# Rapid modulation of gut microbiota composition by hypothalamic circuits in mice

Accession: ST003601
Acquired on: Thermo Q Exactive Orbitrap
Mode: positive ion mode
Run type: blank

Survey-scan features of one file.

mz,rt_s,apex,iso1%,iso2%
203.139,1339,8.3e4,-,-
133.032,1339,8.0e4,-,-
117.066,1339,6.4e4,-,-
180.087,1339,3.7e4,-,-
174.149,1339,3.2e4,-,-
217.154,1339,3.0e4,-,-
152.118,1339,2.9e4,-,-
211.107,1339,2.7e4,-,-
190.107,1339,2.3e4,-,-
216.159,1339,2.2e4,-,-
251.185,1339,2.2e4,-,-
392.315,1339,2.1e4,-,-
112.039,1339,2.1e4,-,-
216.196,1339,2.1e4,-,-
115.073,1339,1.9e4,-,-
168.065,1339,1.9e4,-,-
378.873,1339,1.8e4,-,-
223.884,1342,2.2e4,-,-
135.003,1345,7.6e4,-,-
156.113,1345,2.3e4,-,-
181.097,1345,2.3e4,-,-
215.980,1345,2.3e4,-,-
636.554,1345,2.2e4,-,-
170.129,1345,2.0e4,-,-
211.952,1345,2.0e4,-,-
163.133,1348,2.6e4,-,-
136.112,1348,1.8e4,-,-
94.126,1348,1.7e4,-,-
192.138,1351,2.1e4,-,-
145.097,1351,1.8e4,-,-
114.062,1355,8.4e4,-,-
204.087,1355,2.6e4,-,-
198.004,1355,2.1e4,-,-
166.080,1355,2.1e4,-,-
142.061,1355,2.0e4,-,-
299.182,1355,2.0e4,-,-
225.123,1355,1.6e4,-,-
110.060,1358,8.8e4,-,-
634.540,1358,5.1e4,54,-
236.907,1358,1.8e4,-,-
68.045,1358,1.7e4,-,-
124.112,1358,1.5e4,-,-
83.063,1361,3.1e5,-,-
62.060,1361,2.9e5,-,-
114.070,1361,8.8e4,-,-
111.044,1361,3.9e4,-,-
292.227,1361,3.5e4,-,-
154.072,1361,3.4e4,-,-
114.073,1361,2.9e4,-,-
260.931,1361,2.9e4,-,-
133.061,1361,2.7e4,-,-
212.103,1361,2.7e4,-,-
109.076,1361,2.5e4,-,-
639.574,1361,2.2e4,-,-
75.057,1361,2.2e4,-,-
314.269,1361,2.1e4,-,-
210.124,1361,2.0e4,-,-
121.069,1361,1.9e4,-,-
158.081,1361,1.9e4,-,-
159.124,1361,1.9e4,-,-
83.040,1364,1.2e5,-,-
129.105,1364,2.9e4,-,-
174.112,1364,2.5e4,-,-
232.912,1364,2.2e4,-,-
377.324,1364,2.1e4,-,-
301.885,1364,2.1e4,-,-
89.115,1364,1.8e4,-,-
286.237,1364,1.5e4,-,-
393.297,1368,1.8e4,-,-
154.097,1371,2.4e4,-,-
170.081,1371,2.0e4,-,-
80.993,1371,1.6e4,-,-
122.071,1371,1.5e4,-,-
61.040,1374,1.7e5,-,-
202.144,1374,2.1e4,-,-
391.283,1374,1.5e4,-,-
175.954,1377,9.0e4,-,-
114.062,1377,8.7e4,-,-
174.938,1377,1.7e4,-,-
113.107,1377,1.6e4,-,-
83.068,1381,3.6e4,-,-
252.900,1381,3.0e4,-,-
378.873,1381,2.1e4,-,-
89.079,1384,4.1e4,-,-
142.939,1384,3.2e4,-,-
171.993,1384,1.8e4,-,-
230.175,1384,1.8e4,-,-
388.305,1387,3.0e4,-,-
351.854,1387,2.4e4,-,-
211.108,1387,1.9e4,-,-
72.081,1390,2.2e5,-,-
82.053,1390,4.9e4,-,-
227.925,1390,2.9e4,-,-
148.935,1390,2.8e4,-,-
162.112,1390,2.5e4,-,-
424.305,1390,2.4e4,-,-
206.154,1390,2.4e4,-,-
146.060,1390,1.9e4,-,-
80.033,1390,1.9e4,-,-
164.967,1390,1.9e4,-,-
114.073,1390,1.8e4,-,-
330.279,1390,1.8e4,-,-
376.341,1390,1.7e4,-,-
209.052,1390,1.5e4,-,-
186.087,1390,1.5e4,-,-
186.124,1390,1.3e4,-,-
223.884,1393,2.3e4,-,-
144.138,1393,2.2e4,-,-
233.971,1393,1.7e4,-,-
157.134,1393,1.6e4,-,-
61.040,1397,1.8e5,-,-
227.916,1397,2.1e4,-,-
228.232,1397,1.8e4,-,-
106.951,1397,1.4e4,-,-
158.964,1400,8.5e4,-,-
90.094,1400,3.2e4,-,-
388.341,1400,2.4e4,-,-
227.139,1400,2.2e4,-,-
145.108,1400,1.9e4,-,-
156.072,1403,2.6e5,-,-
176.113,1403,2.5e5,-,-
125.076,1403,1.6e5,-,-
106.050,1403,1.3e5,-,-
129.105,1403,3.7e4,-,-
121.069,1403,3.0e4,-,-
83.080,1406,1.4e5,-,-
162.076,1406,6.8e4,-,-
180.087,1406,5.7e4,-,-
148.060,1406,5.2e4,-,-
110.056,1406,2.9e4,-,-
95.057,1406,2.9e4,-,-
135.092,1406,2.1e4,-,-
60.045,1409,1.7e5,-,-
638.571,1409,4.7e4,-,-
362.899,1409,3.2e4,-,-
149.074,1409,3.0e4,-,-
205.097,1409,2.9e4,-,-
191.928,1409,2.9e4,-,-
174.112,1409,2.5e4,-,-
662.570,1409,2.4e4,-,-
202.180,1409,2.3e4,-,-
164.920,1409,2.3e4,-,-
233.913,1409,2.2e4,-,-
75.057,1409,2.2e4,-,-
156.065,1409,2.1e4,-,-
138.043,1409,2.1e4,-,-
240.096,1409,2.0e4,-,-
115.050,1409,1.9e4,-,-
171.113,1409,1.9e4,-,-
209.138,1409,1.7e4,-,-
163.133,1409,1.7e4,-,-
426.340,1409,1.5e4,-,-
314.269,1409,1.5e4,-,-
168.102,1409,1.4e4,-,-
180.022,1409,1.3e4,-,-
610.540,1413,6.0e4,-,-
134.966,1413,2.8e4,-,-
226.951,1413,2.5e4,-,-
182.154,1413,2.2e4,-,-
174.149,1413,2.2e4,-,-
224.892,1413,2.1e4,-,-
157.133,1413,1.6e4,-,-
183.088,1416,2.1e4,-,-
158.081,1416,2.1e4,-,-
136.112,1416,2.1e4,-,-
122.084,1419,3.7e5,-,-
114.034,1419,2.8e4,-,-
295.226,1422,2.3e4,-,-
172.097,1422,1.9e4,-,-
134.071,1422,1.6e4,-,-
124.089,1422,1.6e4,-,-
151.096,1425,1.4e5,-,-
215.984,1425,3.9e4,-,-
131.533,1425,2.1e4,-,-
181.014,1429,9.7e4,-,-
211.946,1429,3.3e4,-,-
185.989,1429,2.4e4,-,-
154.123,1429,2.1e4,-,-
140.996,1429,2.0e4,-,-
143.959,1429,1.8e4,-,-
94.126,1429,1.7e4,-,-
141.114,1432,3.8e5,-,-
114.063,1432,7.0e4,-,-
228.007,1432,6.6e4,-,-
217.979,1432,3.2e4,-,-
251.185,1432,2.3e4,-,-
182.022,1432,2.2e4,-,-
259.934,1432,1.9e4,-,-
202.122,1432,1.7e4,-,-
83.022,1435,2.3e4,-,-
146.060,1435,1.7e4,-,-
199.001,1438,2.0e5,-,-
226.012,1438,1.9e5,-,-
201.976,1438,1.7e5,-,-
139.988,1438,1.7e5,-,-
186.981,1438,1.6e5,-,-
243.002,1438,8.0e4,-,-
200.997,1438,8.0e4,-,-
110.060,1438,7.7e4,-,-
203.971,1438,7.2e4,-,-
244.997,1438,3.8e4,-,-
611.542,1438,3.0e4,-,-
111.020,1438,2.7e4,-,-
226.951,1438,2.1e4,-,-
252.972,1438,1.8e4,-,-
238.907,1438,1.8e4,-,-
186.087,1438,1.8e4,-,-
269.963,1438,1.6e4,-,-
168.016,1438,1.5e4,-,-
115.073,1438,1.5e4,-,-
214.119,1438,1.4e4,-,-
114.070,1442,8.7e4,-,-
141.983,1442,7.1e4,-,-
183.010,1442,4.2e4,-,-
348.310,1442,3.2e4,-,-
171.993,1442,1.6e4,-,-
216.159,1442,1.6e4,-,-
83.049,1448,1.9e4,-,-
79.043,1451,1.9e4,-,-
174.957,1451,1.9e4,-,-
188.978,1454,2.9e4,-,-
396.310,1454,2.5e4,-,-
166.080,1454,2.3e4,-,-
139.095,1454,1.8e4,-,-
111.044,1454,1.8e4,-,-
134.063,1454,1.7e4,-,-
299.182,1454,1.6e4,-,-
184.133,1454,1.6e4,-,-
126.102,1454,1.4e4,-,-
96.044,1458,1.0e5,-,-
110.060,1458,8.4e4,-,-
223.962,1458,3.5e4,-,-
65.026,1458,2.3e4,-,-
170.081,1458,2.2e4,-,-
240.096,1458,2.1e4,-,-
172.108,1458,2.1e4,-,-
388.341,1458,1.8e4,-,-
163.133,1458,1.5e4,-,-
191.164,1458,1.5e4,-,-
182.139,1461,2.6e4,-,-
195.993,1464,5.4e4,-,-
152.058,1464,2.2e4,-,-
91.088,1464,1.5e4,-,-
72.081,1467,2.5e5,-,-
83.081,1467,1.2e5,-,-
238.099,1467,5.7e4,-,-
114.099,1467,2.6e4,-,-
162.112,1471,3.7e4,-,-
114.072,1471,3.3e4,-,-
236.907,1471,2.4e4,-,-
636.553,1471,2.3e4,-,-
165.112,1471,2.2e4,-,-
85.076,1471,1.8e4,-,-
191.928,1471,1.7e4,-,-
231.170,1474,2.7e4,-,-
227.139,1474,2.2e4,-,-
217.155,1474,2.1e4,-,-
136.112,1474,1.6e4,-,-
168.102,1477,1.4e4,-,-
124.039,1480,2.3e4,-,-
113.107,1480,1.8e4,-,-
213.160,1480,1.7e4,-,-
94.053,1483,3.7e5,-,-
61.040,1483,1.8e5,-,-
216.006,1483,2.1e4,-,-
109.076,1483,2.0e4,-,-
184.108,1483,1.9e4,-,-
74.060,1487,3.9e5,-,-
388.341,1487,2.1e4,-,-
190.107,1487,2.1e4,-,-
138.043,1487,1.9e4,-,-
330.278,1487,1.9e4,-,-
133.097,1487,1.6e4,-,-
84.057,1490,3.8e5,-,-
155.974,1490,3.0e4,-,-
118.123,1490,1.8e4,-,-
94.053,1493,3.7e5,-,-
225.207,1493,9.8e4,15,-
226.936,1493,5.4e4,-,-
96.057,1493,4.3e4,-,-
301.885,1493,3.2e4,-,-
198.004,1493,2.6e4,-,-
106.039,1493,2.4e4,-,-
154.097,1493,2.1e4,-,-
128.143,1493,1.9e4,-,-
228.232,1493,1.6e4,-,-
662.570,1493,1.6e4,-,-
326.305,1493,1.6e4,-,-
232.988,1496,2.8e4,-,-
134.118,1496,2.2e4,-,-
186.087,1496,1.9e4,-,-
104.037,1496,1.3e4,-,-
196.004,1503,2.0e4,-,-
191.962,1506,3.4e4,-,-
156.102,1509,2.4e4,-,-
83.045,1509,2.2e4,-,-
174.957,1509,1.4e4,-,-
84.057,1515,4.0e5,-,-
60.045,1515,1.9e5,-,-
154.990,1515,5.3e4,-,-
81.065,1515,3.7e4,-,-
226.165,1515,2.6e4,-,-
158.948,1515,2.4e4,-,-
158.081,1515,2.2e4,-,-
192.138,1515,2.0e4,-,-
183.985,1515,1.9e4,-,-
149.997,1515,1.7e4,-,-
74.060,1519,3.8e5,-,-
90.094,1519,3.2e4,-,-
227.139,1519,2.6e4,-,-
216.196,1519,2.4e4,-,-
295.226,1519,2.0e4,-,-
224.128,1519,1.9e4,-,-
163.133,1519,1.7e4,-,-
124.100,1522,2.9e5,-,-
72.081,1522,2.8e5,-,-
94.062,1522,1.3e5,-,-
133.032,1522,2.8e4,-,-
79.043,1522,2.8e4,-,-
144.138,1522,1.7e4,-,-
83.040,1525,1.4e5,-,-
127.032,1525,1.6e4,-,-
184.108,1525,1.3e4,-,-
162.112,1528,2.0e4,-,-
76.039,1531,3.8e5,-,-
192.102,1531,2.2e4,-,-
115.123,1531,1.5e4,-,-
161.107,1535,1.9e4,-,-
126.128,1535,1.9e4,-,-
386.862,1535,1.9e4,-,-
131.043,1535,1.7e4,-,-
168.113,1535,1.4e4,-,-
83.040,1538,1.1e5,-,-
187.087,1538,1.5e4,-,-
74.060,1541,2.9e5,-,-
60.045,1541,1.8e5,-,-
76.039,1544,2.8e5,-,-
83.080,1544,1.6e5,-,-
171.993,1544,2.7e4,-,-
61.040,1551,2.2e5,-,-
96.057,1551,5.3e4,-,-
85.076,1551,2.5e4,-,-
222.134,1551,2.1e4,-,-
83.040,1554,1.6e5,-,-
257.934,1554,5.0e4,-,-
218.981,1554,4.2e4,-,-
114.072,1554,2.2e4,-,-
152.118,1554,2.2e4,-,-
139.123,1554,2.1e4,-,-
228.134,1554,2.1e4,-,-
313.928,1554,1.9e4,-,-
639.574,1554,1.9e4,-,-
216.020,1554,1.8e4,-,-
65.026,1554,1.7e4,-,-
156.113,1554,1.7e4,-,-
188.128,1554,1.7e4,-,-
274.866,1557,3.5e4,-,-
198.004,1557,2.3e4,-,-
156.102,1557,2.1e4,-,-
206.055,1557,2.0e4,-,-
423.321,1557,1.7e4,-,-
362.899,1560,3.4e4,-,-
211.108,1560,2.3e4,-,-
243.017,1560,1.7e4,-,-
182.092,1563,2.7e4,-,-
392.315,1563,2.4e4,-,-
140.107,1563,2.2e4,-,-
260.007,1563,2.0e4,-,-
400.320,1563,1.9e4,-,-
158.948,1563,1.8e4,-,-
121.059,1563,1.5e4,-,-
199.975,1567,2.7e5,-,-
241.002,1567,1.5e5,-,-
145.108,1567,2.1e4,-,-
135.092,1567,2.0e4,-,-
283.103,1567,2.0e4,-,-
242.941,1567,2.0e4,-,-
309.869,1567,1.9e4,-,-
174.957,1567,1.5e4,-,-
180.022,1570,2.6e4,-,-
328.915,1570,2.3e4,-,-
126.128,1570,1.9e4,-,-
190.107,1573,1.9e4,-,-
138.995,1576,7.9e4,-,-
82.053,1576,7.9e4,-,-
110.060,1576,5.3e4,-,-
267.962,1576,5.0e4,-,-
202.180,1576,2.6e4,-,-
183.985,1576,2.3e4,-,-
112.039,1576,2.1e4,-,-
172.108,1576,2.0e4,-,-
186.087,1576,2.0e4,-,-
145.979,1576,1.8e4,-,-
96.064,1579,3.9e5,-,-
67.042,1579,3.6e5,-,-
76.039,1579,3.5e5,-,-
66.034,1579,2.3e5,-,-
201.991,1579,6.7e4,-,-
199.917,1579,4.9e4,-,-
250.972,1579,3.6e4,-,-
